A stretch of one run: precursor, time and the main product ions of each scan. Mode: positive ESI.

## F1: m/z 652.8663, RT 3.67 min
116.0429 = 420
120.0534 = 144
169.1121 = 500
197.1098 = 171
226.1023 = 184
227.0866 = 247
245.1093 = 181
292.1171 = 158
296.1851 = 148
310.1291 = 371
342.1725 = 440
381.2061 = 559
409.2022 = 999
410.2050 = 241
427.2654 = 190
455.2614 = 442
480.2781 = 226
508.2740 = 699
509.2762 = 212
583.3222 = 659
584.3266 = 241
607.3450 = 227

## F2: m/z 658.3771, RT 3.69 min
70.0308 = 166
86.0644 = 83
120.0541 = 111
169.1120 = 72
183.1294 = 76
189.0672 = 133
195.0936 = 76
211.1265 = 110
217.1180 = 98
229.1381 = 93
245.0990 = 999
246.1021 = 117
342.1728 = 201
358.2050 = 65
360.1835 = 62
427.2676 = 85
455.2613 = 193
472.2887 = 97
486.2698 = 66
583.3234 = 359
584.3243 = 153
638.3503 = 63

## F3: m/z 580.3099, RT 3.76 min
70.0308 = 397
86.0646 = 596
118.0584 = 329
167.0596 = 205
169.1121 = 999
195.0563 = 213
197.1095 = 190
213.0689 = 204
229.1408 = 147
231.1543 = 544
241.0649 = 149
338.1236 = 168
424.2082 = 277
433.8742 = 186
499.2364 = 149
500.2836 = 284
500.9522 = 173

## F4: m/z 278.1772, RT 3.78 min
91.0231 = 504
105.0409 = 559
115.0267 = 141
117.0426 = 654
129.0441 = 226
141.0454 = 81
155.0627 = 366
178.0571 = 285
179.0645 = 331
191.0663 = 999
192.0715 = 243
193.0810 = 146
203.0672 = 308
204.0743 = 298
205.0827 = 539
217.0841 = 111
218.0917 = 666
219.0951 = 104
233.1166 = 694
234.1198 = 125
251.0670 = 218
278.1776 = 344

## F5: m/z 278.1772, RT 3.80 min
91.0231 = 445
105.0408 = 561
115.0263 = 142
117.0422 = 681
129.0439 = 226
141.0456 = 94
155.0625 = 367
178.0570 = 278
179.0643 = 381
191.0660 = 999
192.0719 = 268
193.0811 = 149
203.0676 = 299
204.0745 = 323
205.0824 = 549
217.0834 = 111
218.0915 = 683
219.0953 = 120
233.1165 = 723
234.1204 = 116
251.0664 = 222
278.1779 = 335

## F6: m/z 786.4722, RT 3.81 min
70.0307 = 212
86.0646 = 419
183.1292 = 544
189.0674 = 201
211.1259 = 580
231.1542 = 999
232.1578 = 145
280.1528 = 250
324.2161 = 270
360.1838 = 186
393.2423 = 412
421.2392 = 266
441.3015 = 655
442.3044 = 176
478.2620 = 380
552.3189 = 175
566.3162 = 299
566.8204 = 239
614.8442 = 207
615.3471 = 205
671.3871 = 190
671.8898 = 140

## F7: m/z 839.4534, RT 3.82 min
169.1122 = 161
227.0864 = 187
263.1285 = 117
296.1855 = 66
310.1290 = 157
340.1773 = 121
342.1721 = 74
381.2060 = 295
382.2087 = 73
409.2022 = 741
410.2047 = 186
455.2609 = 111
480.2780 = 215
489.2345 = 309
490.2366 = 78
508.2736 = 999
509.2769 = 298
583.3232 = 490
584.3270 = 188
607.3448 = 438
608.3474 = 164
809.4209 = 118

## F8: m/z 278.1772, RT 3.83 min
91.0231 = 225
105.0410 = 246
117.0424 = 336
129.0436 = 134
155.0631 = 179
178.0567 = 100
179.0640 = 115
191.0655 = 445
192.0712 = 117
193.0811 = 62
203.0669 = 121
204.0749 = 141
205.0579 = 219
205.0814 = 267
217.0837 = 67
218.0911 = 286
219.0952 = 63
233.0544 = 290
233.1164 = 262
251.0667 = 999
252.0683 = 130
278.1772 = 147

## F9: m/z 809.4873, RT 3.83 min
70.0301 = 35
120.0532 = 39
183.1297 = 32
189.0676 = 72
229.1397 = 33
245.1135 = 44
263.1250 = 100
279.1573 = 31
306.1709 = 40
342.1733 = 79
360.1833 = 694
361.1862 = 147
376.2159 = 113
433.2401 = 28
473.2714 = 999
474.2751 = 271
475.2776 = 50
506.2352 = 28
572.3420 = 44
573.3448 = 37
751.4380 = 55
792.4368 = 34

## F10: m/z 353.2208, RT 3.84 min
84.0498 = 27
86.0641 = 28
110.0422 = 23
120.0555 = 56
123.0524 = 21
167.0399 = 23
183.0370 = 28
185.0492 = 42
192.0923 = 23
209.1070 = 25
210.0466 = 23
213.0474 = 52
228.0628 = 36
229.0449 = 106
238.0777 = 28
239.0289 = 33
257.0407 = 37
295.0965 = 22
317.2148 = 27
324.0365 = 22
351.2032 = 213
353.2207 = 999

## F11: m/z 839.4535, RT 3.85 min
169.1119 = 233
199.0890 = 79
227.0866 = 243
263.1281 = 141
310.1292 = 199
340.1768 = 116
342.1725 = 96
381.2065 = 368
382.2090 = 86
409.2020 = 916
410.2043 = 188
455.2610 = 154
480.2783 = 255
489.2338 = 285
490.2386 = 80
508.2736 = 999
509.2761 = 279
583.3224 = 519
584.3242 = 180
607.3444 = 387
608.3486 = 144
809.4224 = 120

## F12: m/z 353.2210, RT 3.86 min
84.0499 = 57
86.0634 = 62
110.0414 = 61
120.0545 = 118
121.0719 = 52
129.0768 = 60
130.9760 = 48
184.0614 = 46
247.1040 = 44
249.1330 = 43
272.1268 = 49
333.1943 = 59
351.2041 = 490
353.2193 = 999

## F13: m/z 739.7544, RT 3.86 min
86.0648 = 346
120.0546 = 214
150.0344 = 350
183.1289 = 233
189.0669 = 999
199.0887 = 318
211.1266 = 298
227.0860 = 718
229.1376 = 257
245.1123 = 198
263.1268 = 459
342.1718 = 257
455.2598 = 347
489.2336 = 257
583.3216 = 843
584.3217 = 331
638.3447 = 194
718.3633 = 216
718.8649 = 198
719.3743 = 231
736.4119 = 271
737.3857 = 271

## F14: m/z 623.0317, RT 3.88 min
86.0276 = 49
125.9659 = 45
171.0554 = 43
189.0671 = 199
269.9227 = 56
289.9323 = 74
291.9269 = 42
329.9495 = 41
331.9457 = 129
351.9508 = 98
393.9630 = 240
395.9593 = 50
413.9703 = 142
415.9663 = 135
455.9822 = 184
457.9776 = 60
475.9896 = 234
477.9856 = 368
540.0037 = 999
541.0060 = 100
558.0143 = 334
623.0314 = 986

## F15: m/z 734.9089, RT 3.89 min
86.0277 = 73
86.0642 = 142
120.0538 = 65
129.0761 = 47
169.1133 = 46
183.1286 = 47
188.0830 = 61
189.0671 = 999
190.0709 = 82
211.1241 = 42
227.0858 = 47
229.1378 = 73
245.1093 = 43
263.1257 = 89
318.1371 = 43
342.1657 = 49
510.2888 = 42
573.3395 = 43
583.3239 = 45
644.0113 = 292
652.4043 = 43
680.3990 = 65

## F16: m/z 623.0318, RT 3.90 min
189.0676 = 112
269.9245 = 49
287.9366 = 44
289.9320 = 52
291.9270 = 41
331.9446 = 101
351.9504 = 78
353.9456 = 49
373.9579 = 45
393.9638 = 234
395.9600 = 43
413.9710 = 138
415.9674 = 131
455.9844 = 209
457.9778 = 70
475.9896 = 213
477.9846 = 370
478.9816 = 41
540.0042 = 952
541.0068 = 92
558.0163 = 316
623.0320 = 999

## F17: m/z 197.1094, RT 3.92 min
70.0312 = 351
72.0467 = 88
91.0238 = 84
98.0303 = 363
100.0474 = 209
121.0085 = 52
121.0493 = 60
124.0855 = 372
126.0511 = 134
130.9723 = 69
134.0370 = 89
137.0446 = 49
141.1115 = 100
152.0842 = 55
153.0460 = 93
154.0505 = 999
155.0558 = 51
169.1115 = 363
180.0825 = 91
183.0703 = 48
195.0933 = 65
197.1094 = 459

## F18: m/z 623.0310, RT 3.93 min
189.0667 = 128
269.9228 = 45
289.9327 = 69
290.9151 = 45
331.9446 = 115
351.9506 = 86
353.9459 = 41
373.9575 = 39
393.9638 = 241
413.9705 = 155
415.9674 = 122
455.9820 = 192
457.9808 = 62
475.9900 = 205
477.9849 = 384
478.9842 = 44
540.0034 = 986
541.0055 = 101
558.0155 = 321
623.0312 = 999

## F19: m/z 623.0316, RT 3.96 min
125.9648 = 41
171.0561 = 43
189.0672 = 244
287.9354 = 46
289.9305 = 79
318.1339 = 45
331.9445 = 121
351.9514 = 102
353.9468 = 48
373.9556 = 45
393.9644 = 237
413.9698 = 142
415.9660 = 141
455.9831 = 218
457.9773 = 67
475.9899 = 225
477.9844 = 372
478.9849 = 52
540.0044 = 999
541.0064 = 99
558.0151 = 337
623.0320 = 981

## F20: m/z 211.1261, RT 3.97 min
70.0301 = 596
72.0105 = 91
86.0637 = 198
98.0298 = 666
114.0636 = 231
127.0603 = 152
137.0460 = 95
138.1031 = 711
140.0228 = 150
153.0435 = 102
154.0505 = 643
155.1313 = 197
166.0998 = 101
167.0386 = 249
168.0446 = 113
169.0546 = 999
170.0562 = 115
183.1289 = 277
185.0502 = 122
193.0562 = 863
194.0597 = 101
211.1259 = 858

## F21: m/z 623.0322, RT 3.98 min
125.9656 = 39
189.0673 = 49
269.9238 = 40
273.1213 = 45
289.9321 = 70
290.9162 = 41
331.9444 = 124
333.9388 = 46
351.9507 = 93
353.9467 = 49
391.9691 = 39
393.9637 = 233
413.9712 = 136
415.9664 = 135
455.9831 = 182
457.9777 = 58
475.9889 = 214
477.9857 = 379
540.0043 = 942
541.0056 = 111
558.0147 = 335
623.0312 = 999

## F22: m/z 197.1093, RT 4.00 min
70.0304 = 502
72.0464 = 78
79.0218 = 63
91.0225 = 59
98.0303 = 448
100.0453 = 87
121.0504 = 77
124.0857 = 426
126.0048 = 215
126.0556 = 55
127.0580 = 65
139.0132 = 53
141.1146 = 173
148.9890 = 80
151.1000 = 67
153.0427 = 204
154.0511 = 999
169.1115 = 328
180.0905 = 59

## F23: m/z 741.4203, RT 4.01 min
86.0647 = 23
183.1289 = 38
211.1261 = 31
227.1021 = 110
231.1540 = 52
255.0983 = 492
256.1018 = 96
283.0952 = 999
284.0984 = 192
285.1009 = 24
380.1527 = 921
381.1560 = 250
382.1588 = 36
441.3044 = 21
465.2450 = 92
466.2480 = 27
493.2403 = 228
494.2437 = 82
606.3279 = 45

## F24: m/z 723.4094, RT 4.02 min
70.0299 = 121
86.0285 = 100
86.0643 = 202
120.0535 = 128
136.0507 = 109
171.0547 = 144
183.1292 = 99
189.0673 = 548
211.1238 = 114
227.1007 = 151
244.1164 = 105
255.0984 = 612
256.1013 = 99
283.0950 = 999
284.1009 = 190
308.1287 = 99
370.1544 = 107
380.1527 = 707
381.1564 = 197
465.2428 = 116
493.2408 = 134
601.3275 = 100

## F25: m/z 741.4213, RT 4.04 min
70.0307 = 77
86.0643 = 126
120.0539 = 110
127.0595 = 80
129.0766 = 79
155.0583 = 82
183.1295 = 127
189.0659 = 77
211.1259 = 88
227.0997 = 107
229.1385 = 104
255.0989 = 514
256.1027 = 78
263.1278 = 92
283.0957 = 956
284.1012 = 166
360.1831 = 110
380.1522 = 999
381.1551 = 262
465.2443 = 69
493.2400 = 220
494.2407 = 80

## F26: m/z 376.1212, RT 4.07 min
120.0537 = 45
129.0750 = 42
130.9754 = 46
147.0282 = 44
148.9889 = 53
167.0390 = 437
168.0429 = 66
181.0566 = 53
185.0503 = 999
186.0522 = 163
195.0347 = 95
199.0684 = 91
213.0469 = 335
214.0535 = 47
223.0555 = 64
224.0641 = 68
227.0662 = 45
312.1030 = 93
318.1115 = 43
330.1133 = 564
331.1179 = 98
376.1188 = 60

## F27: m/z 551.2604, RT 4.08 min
70.0300 = 29
129.0759 = 23
147.0517 = 41
183.1289 = 26
185.0498 = 39
211.1269 = 28
213.0478 = 84
227.0877 = 23
229.1363 = 56
244.1143 = 116
280.1315 = 999
281.1353 = 199
282.1398 = 21
296.0907 = 36
308.1279 = 329
309.1302 = 82
548.3652 = 26
549.3722 = 106

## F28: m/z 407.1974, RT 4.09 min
112.9943 = 6
120.0522 = 7
129.0768 = 6
156.0166 = 6
170.0326 = 6
197.1109 = 6
263.0663 = 13
281.0793 = 6
293.0875 = 5
308.1110 = 12
322.1291 = 6
333.1548 = 5
350.1246 = 16
351.1327 = 162
352.1374 = 38
363.2027 = 5
405.2188 = 11
407.1971 = 999

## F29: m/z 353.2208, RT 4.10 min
117.0323 = 47
130.9755 = 48
145.0774 = 56
160.0893 = 78
185.1123 = 47
193.0806 = 44
203.0882 = 101
207.0960 = 70
208.0940 = 359
209.0946 = 100
211.0982 = 39
217.1442 = 46
254.1024 = 401
255.1014 = 49
259.1559 = 133
260.1573 = 42
270.1675 = 39
333.1880 = 46
335.2101 = 150
336.2126 = 42
351.2053 = 385
353.2213 = 999

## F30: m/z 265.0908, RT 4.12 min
107.0205 = 33
112.9631 = 34
113.0308 = 49
120.0542 = 37
130.9754 = 149
133.0767 = 36
142.9782 = 36
148.9893 = 121
151.0643 = 29
151.0865 = 31
160.9887 = 39
167.0014 = 42
185.0506 = 35
196.0552 = 36
211.1272 = 66
241.0804 = 64
263.0870 = 35
265.0898 = 999

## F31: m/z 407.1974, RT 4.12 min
70.0311 = 7
96.9954 = 6
110.0449 = 18
113.0311 = 7
120.0542 = 22
121.0578 = 6
129.0747 = 9
169.1078 = 6
212.1299 = 7
226.1343 = 6
249.0495 = 7
263.0695 = 21
293.0819 = 7
308.1117 = 12
317.0323 = 8
335.0473 = 13
350.1226 = 6
351.1335 = 163
352.1370 = 21
405.2171 = 13
405.2519 = 36
407.1979 = 999

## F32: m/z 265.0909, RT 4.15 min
95.0549 = 79
113.0332 = 92
124.9617 = 63
130.9758 = 199
148.9874 = 101
166.9988 = 121
186.0543 = 59
194.9942 = 61
215.1723 = 53
221.0567 = 78
249.1349 = 66
265.0899 = 999

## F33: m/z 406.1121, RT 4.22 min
167.0513 = 81
205.0579 = 45
206.0634 = 66
209.0531 = 41
233.0551 = 93
234.0594 = 28
310.0858 = 46
332.1091 = 49
333.1141 = 69
334.1241 = 999
335.1282 = 301
345.1169 = 102
346.1190 = 31
358.1097 = 27
360.1049 = 53
361.1119 = 168
362.1197 = 325
363.1235 = 94
378.1116 = 38
388.1026 = 102
389.1035 = 39
406.1119 = 806

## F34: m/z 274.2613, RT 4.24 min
70.0308 = 48
88.0437 = 67
91.0262 = 35
102.0614 = 37
105.0406 = 54
106.0569 = 49
130.9799 = 35
148.9877 = 65
167.0045 = 40
178.0564 = 35
256.2480 = 215
267.0813 = 33
274.2606 = 999

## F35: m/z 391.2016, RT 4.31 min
86.0630 = 16
117.0439 = 24
129.0745 = 19
130.9746 = 40
148.9849 = 18
154.0488 = 19
164.9618 = 19
166.0618 = 18
190.1414 = 15
211.1257 = 17
239.9958 = 25
247.9209 = 15
258.0098 = 22
282.1725 = 16
388.2052 = 16
389.2128 = 390
391.2018 = 999

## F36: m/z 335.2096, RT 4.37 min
109.0703 = 63
110.0443 = 60
130.9743 = 79
133.0745 = 46
136.0532 = 54
145.0762 = 97
148.9892 = 78
155.0594 = 49
174.1067 = 432
185.1096 = 47
220.1179 = 147
333.1537 = 54
333.1921 = 150
335.2088 = 999

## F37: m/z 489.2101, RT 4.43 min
84.0498 = 38
86.0629 = 30
110.0438 = 29
129.0768 = 47
167.0380 = 104
168.0431 = 32
185.0507 = 297
195.0350 = 35
213.0481 = 181
223.0569 = 41
224.0642 = 51
280.1313 = 200
281.1347 = 49
308.1265 = 37
312.1006 = 62
330.1139 = 999
331.1151 = 254
332.1208 = 33
358.1125 = 57
359.1107 = 32
487.2612 = 35
487.2981 = 93

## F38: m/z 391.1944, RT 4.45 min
126.9932 = 30
130.9785 = 63
148.9912 = 28
154.9939 = 41
170.9883 = 43
195.0274 = 30
211.0617 = 270
212.0651 = 34
222.9958 = 26
227.0550 = 64
303.0905 = 32
318.1162 = 88
335.1308 = 278
336.1345 = 27
359.1605 = 280
360.1615 = 31
374.1835 = 706
375.1875 = 146
376.1928 = 47
389.2165 = 160
389.2611 = 29
391.1927 = 999

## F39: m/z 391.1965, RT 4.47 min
115.0584 = 53
120.0536 = 44
130.9777 = 55
140.0437 = 48
161.0763 = 42
170.9897 = 56
179.0314 = 39
197.1099 = 39
209.0441 = 38
211.0614 = 231
227.0590 = 92
303.0941 = 49
318.1176 = 84
335.1213 = 115
359.1594 = 397
360.1597 = 57
374.1819 = 533
375.1891 = 210
376.1857 = 74
389.2147 = 214
389.2578 = 48
391.1928 = 999

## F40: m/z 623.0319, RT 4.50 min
269.9238 = 41
289.9318 = 64
331.9444 = 109
333.9397 = 41
351.9508 = 61
353.9481 = 57
373.9570 = 39
393.9633 = 184
413.9711 = 131
415.9673 = 120
455.9834 = 181
457.9775 = 53
475.9902 = 179
477.9849 = 354
540.0040 = 956
541.0070 = 94
558.0153 = 295
623.0318 = 999

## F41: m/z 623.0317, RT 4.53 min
289.9315 = 63
291.9266 = 42
331.9446 = 124
333.9415 = 45
351.9516 = 90
353.9450 = 42
373.9577 = 42
393.9631 = 221
395.9608 = 42
413.9708 = 149
415.9662 = 115
455.9817 = 177
457.9781 = 61
475.9895 = 215
477.9851 = 343
540.0040 = 974
541.0076 = 120
558.0146 = 288
623.0311 = 999

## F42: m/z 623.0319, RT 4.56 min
269.9232 = 42
289.9320 = 60
290.9164 = 36
291.9265 = 38
331.9440 = 114
351.9524 = 73
353.9464 = 47
393.9634 = 199
395.9597 = 45
413.9698 = 135
415.9678 = 104
455.9825 = 170
457.9784 = 59
475.9904 = 206
477.9856 = 377
478.9824 = 36
540.0038 = 999
541.0067 = 103
558.0142 = 305
559.0194 = 38
623.0316 = 899

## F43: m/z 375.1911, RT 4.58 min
126.9949 = 22
154.9936 = 46
179.0320 = 82
195.0648 = 49
211.0608 = 195
212.0647 = 35
287.0976 = 32
302.1223 = 59
319.1248 = 111
320.1288 = 26
343.1638 = 582
344.1667 = 165
345.1620 = 41
358.1875 = 953
359.1906 = 263
360.1870 = 65
375.1905 = 999

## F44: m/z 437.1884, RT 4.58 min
303.1082 = 27
397.1737 = 389
398.1755 = 70
399.1778 = 14
415.1857 = 98
416.1877 = 25
435.2668 = 9
437.1876 = 999

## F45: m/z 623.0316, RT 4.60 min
287.9356 = 41
289.9314 = 62
290.9140 = 41
331.9443 = 110
351.9509 = 65
393.9631 = 220
395.9589 = 41
413.9701 = 136
415.9670 = 130
455.9835 = 190
457.9790 = 52
475.9890 = 191
477.9857 = 361
540.0036 = 966
541.0057 = 86
558.0140 = 306
623.0313 = 999

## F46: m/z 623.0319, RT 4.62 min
287.9352 = 40
289.9313 = 49
290.9156 = 53
331.9445 = 93
351.9514 = 82
353.9464 = 45
373.9566 = 47
393.9638 = 210
395.9584 = 39
413.9711 = 151
415.9658 = 124
455.9819 = 183
457.9796 = 60
475.9889 = 219
477.9854 = 362
478.9794 = 39
540.0039 = 993
541.0073 = 85
558.0140 = 330
623.0314 = 999

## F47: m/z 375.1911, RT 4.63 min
126.9949 = 36
130.9772 = 23
138.9952 = 27
148.9872 = 43
154.9932 = 62
179.0313 = 110
194.0569 = 25
195.0637 = 63
211.0605 = 187
212.0646 = 41
287.0981 = 40
302.1221 = 80
303.1242 = 29
315.1317 = 28
319.1246 = 117
343.1636 = 715
344.1671 = 181
345.1634 = 49
358.1868 = 999
359.1906 = 263
360.1872 = 58
375.1902 = 970

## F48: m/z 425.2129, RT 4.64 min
167.0385 = 77
185.0510 = 211
186.0539 = 29
195.0368 = 42
213.0483 = 162
214.0501 = 25
248.1040 = 106
249.1063 = 23
266.1147 = 999
267.1183 = 239
268.1207 = 22
280.1323 = 56
294.1119 = 42

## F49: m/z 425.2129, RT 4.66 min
130.9761 = 29
148.9891 = 28
167.0385 = 85
185.0509 = 237
186.0535 = 35
195.0363 = 46
213.0484 = 206
214.0512 = 30
248.1040 = 95
249.1039 = 24
266.1152 = 999
267.1184 = 225
280.1313 = 75
294.1110 = 46

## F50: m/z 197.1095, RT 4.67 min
70.0307 = 384
72.0476 = 179
98.0300 = 532
100.0441 = 118
111.9986 = 50
112.9647 = 43
124.0851 = 496
137.0471 = 63
141.1148 = 190
153.0425 = 137
154.0499 = 999
169.1113 = 324
180.0811 = 53
195.0916 = 76
197.1096 = 297

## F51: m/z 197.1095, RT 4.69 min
70.0308 = 305
71.0337 = 44
72.0468 = 146
77.0057 = 77
91.0220 = 70
95.0183 = 60
98.0301 = 641
100.0467 = 73
105.0048 = 171
119.0236 = 52
124.0859 = 440
125.0459 = 50
141.1147 = 136
153.0424 = 168
154.0502 = 999
169.1114 = 444
170.1122 = 58
180.0823 = 67
197.1100 = 293

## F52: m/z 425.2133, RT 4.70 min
84.0471 = 82
98.9460 = 123
129.0767 = 64
130.9763 = 724
148.9890 = 325
166.9998 = 158
167.0433 = 79
169.0008 = 69
184.9689 = 55
185.0515 = 287
195.0366 = 62
213.0488 = 235
223.0314 = 91
247.9195 = 53
248.1051 = 162
266.1150 = 999
267.1169 = 315
280.1320 = 500
281.1376 = 147
331.9424 = 151
393.9580 = 103
413.9782 = 56

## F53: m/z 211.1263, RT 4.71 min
70.0300 = 507
86.0651 = 336
98.0297 = 907
98.9881 = 62
112.0003 = 79
114.0643 = 285
135.0678 = 79
138.1026 = 773
139.1060 = 78
140.0287 = 73
140.1175 = 88
148.9868 = 79
153.0432 = 68
154.0508 = 999
155.1318 = 257
166.1013 = 136
179.0861 = 77
183.1296 = 575
184.1357 = 65
194.1052 = 155
209.1339 = 205
211.1259 = 743

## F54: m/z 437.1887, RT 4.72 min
95.0541 = 53
110.0429 = 65
129.0759 = 78
130.9768 = 52
135.0946 = 40
140.0456 = 40
148.9887 = 36
153.0651 = 35
191.1601 = 46
203.1604 = 76
205.1771 = 37
211.1258 = 44
229.1414 = 90
266.2360 = 98
303.1095 = 68
304.1099 = 40
312.2419 = 231
313.2467 = 47
326.1995 = 34
434.2851 = 34
435.2600 = 50
437.1878 = 999

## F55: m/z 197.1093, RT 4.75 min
70.0312 = 403
72.0455 = 150
77.0053 = 64
81.0008 = 52
91.0222 = 214
95.0189 = 64
98.0300 = 591
100.0466 = 110
105.0055 = 778
119.0211 = 212
124.0856 = 529
141.1138 = 204
153.0433 = 95
154.0513 = 999
169.1125 = 502
180.0820 = 80
195.0924 = 82
197.1096 = 444

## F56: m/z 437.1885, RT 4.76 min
70.0308 = 61
84.0501 = 89
110.0411 = 54
120.0537 = 102
129.0775 = 61
183.1278 = 88
189.1435 = 87
211.1264 = 75
219.1167 = 53
229.1373 = 117
238.2380 = 55
266.2346 = 150
297.1755 = 55
303.1082 = 114
312.2391 = 128
320.1547 = 56
326.1949 = 69
435.2340 = 69
435.2634 = 148
437.1877 = 999

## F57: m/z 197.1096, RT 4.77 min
70.0298 = 372
71.0347 = 83
72.0460 = 242
77.0052 = 97
81.0016 = 52
91.0226 = 213
92.9880 = 55
95.0208 = 50
98.0304 = 715
100.0452 = 191
105.0048 = 598
119.0231 = 185
124.0855 = 485
125.0426 = 51
141.1157 = 83
149.0835 = 75
153.0416 = 80
154.0504 = 999
155.0561 = 113
169.1124 = 247
180.0792 = 77
197.1085 = 399

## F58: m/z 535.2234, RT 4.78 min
70.0321 = 52
129.0781 = 63
130.9775 = 49
136.0485 = 30
148.9891 = 49
169.1140 = 40
263.1249 = 72
264.1263 = 30
387.1464 = 34
405.1528 = 166
406.1643 = 53
423.1676 = 185
443.1733 = 230
444.1738 = 40
461.1832 = 999
462.1862 = 238
463.1877 = 117
479.1944 = 306
480.1991 = 82
532.3614 = 83
533.3130 = 30
533.3807 = 182

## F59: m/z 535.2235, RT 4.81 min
169.1113 = 132
226.1406 = 89
263.1258 = 132
280.1322 = 605
287.1780 = 72
308.1305 = 107
367.1411 = 184
369.1304 = 91
385.1485 = 80
387.1435 = 105
405.1560 = 221
423.1691 = 164
441.1738 = 106
443.1718 = 228
444.1735 = 105
461.1805 = 999
462.1880 = 204
463.1874 = 98
479.1972 = 171
480.1949 = 84
532.3672 = 212
533.3776 = 444

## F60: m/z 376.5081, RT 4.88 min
84.0491 = 62
120.0521 = 74
130.9749 = 372
148.9876 = 377
166.9564 = 160
167.0010 = 181
197.9720 = 55
211.1278 = 75
223.0318 = 260
255.2172 = 999
256.2199 = 175
319.2039 = 70

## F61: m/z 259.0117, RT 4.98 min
98.9471 = 96
112.9634 = 79
120.0532 = 94
130.9762 = 999
131.9802 = 54
143.0612 = 76
148.9877 = 642
155.0397 = 71
166.9562 = 74
167.0019 = 196
184.9684 = 51
223.0312 = 59
229.0474 = 136

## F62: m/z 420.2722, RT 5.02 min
88.9739 = 51
106.9863 = 63
119.9834 = 262
121.9992 = 75
130.9755 = 370
132.0213 = 63
133.0071 = 45
148.9880 = 196
150.0344 = 54
160.0189 = 47
167.0017 = 109
179.0161 = 999
180.0196 = 61
181.0137 = 62
196.0445 = 283
242.2323 = 119
266.2390 = 63
299.2464 = 144
300.2534 = 51
312.2438 = 281
313.2478 = 66
344.2130 = 102

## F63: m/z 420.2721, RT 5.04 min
88.9737 = 77
95.0547 = 71
106.9864 = 89
119.9842 = 243
120.9683 = 34
122.0016 = 52
130.9753 = 193
132.0228 = 55
133.0069 = 41
148.9885 = 167
150.0336 = 38
161.0043 = 41
167.0007 = 94
178.0335 = 32
179.0164 = 999
180.0204 = 71
196.0456 = 180
266.2339 = 51
299.2447 = 110
312.2425 = 336
313.2458 = 52
344.2138 = 92

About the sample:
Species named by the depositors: Skin microbe isolates
Acquired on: impact HD
Preparation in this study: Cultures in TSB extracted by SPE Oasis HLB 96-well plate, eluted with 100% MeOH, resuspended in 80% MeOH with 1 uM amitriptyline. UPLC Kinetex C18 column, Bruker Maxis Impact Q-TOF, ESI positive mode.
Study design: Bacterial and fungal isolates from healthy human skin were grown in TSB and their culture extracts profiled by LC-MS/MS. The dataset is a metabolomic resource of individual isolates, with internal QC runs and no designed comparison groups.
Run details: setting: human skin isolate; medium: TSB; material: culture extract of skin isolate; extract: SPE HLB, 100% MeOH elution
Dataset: Human Skin Microbiome Isolates
Repository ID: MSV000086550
